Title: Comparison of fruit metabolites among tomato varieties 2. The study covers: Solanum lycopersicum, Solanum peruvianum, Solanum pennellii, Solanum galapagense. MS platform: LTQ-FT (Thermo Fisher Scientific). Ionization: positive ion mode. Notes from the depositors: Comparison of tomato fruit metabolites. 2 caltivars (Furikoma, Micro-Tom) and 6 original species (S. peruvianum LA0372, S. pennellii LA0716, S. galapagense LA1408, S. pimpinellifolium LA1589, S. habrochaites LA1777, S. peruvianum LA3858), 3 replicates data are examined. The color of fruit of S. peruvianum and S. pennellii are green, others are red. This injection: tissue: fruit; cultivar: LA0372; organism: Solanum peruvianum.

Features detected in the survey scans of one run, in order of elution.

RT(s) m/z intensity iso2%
1110 1080.527 6.8e4 -
1111 432.281 5.6e4 -
1111 622.359 5.2e4 -
1111 539.758 5.0e4 -
1111 330.174 3.6e4 -
1111 417.249 2.3e4 -
1111 541.282 1.1e4 -
1111 811.398 7.6e3 -
1113 379.039 4.8e4 -
1113 224.186 1.1e4 -
1115 404.228 3.7e4 -
1115 372.129 2.9e4 -
1115 389.217 1.9e4 -
1117 236.184 4.4e4 -
1123 239.212 1.1e4 -
1125 933.269 5.9e4 -
1125 549.268 2.2e4 -
1125 462.177 1.4e4 -
1125 391.285 9.3e3 -
1126 619.210 3.7e4 -
1126 918.474 3.4e4 -
1126 295.103 3.0e4 -
1126 195.088 1.7e4 -
1126 810.382 9.6e3 -
1126 376.022 6.8e3 -
1128 541.278 2.2e4 -
1128 950.269 1.1e4 -
1129 473.166 4.6e4 -
1129 143.118 7.3e3 -
1131 266.233 3.3e4 -
1131 489.197 1.8e4 -
1133 723.824 4.3e4 -
1133 377.042 4.0e4 -
1133 469.301 2.1e4 -
1133 810.883 1.3e4 -
1133 382.030 1.0e4 -
1136 990.491 3.5e4 -
1136 541.281 1.1e4 -
1137 280.121 5.6e4 -
1137 353.145 3.6e4 -
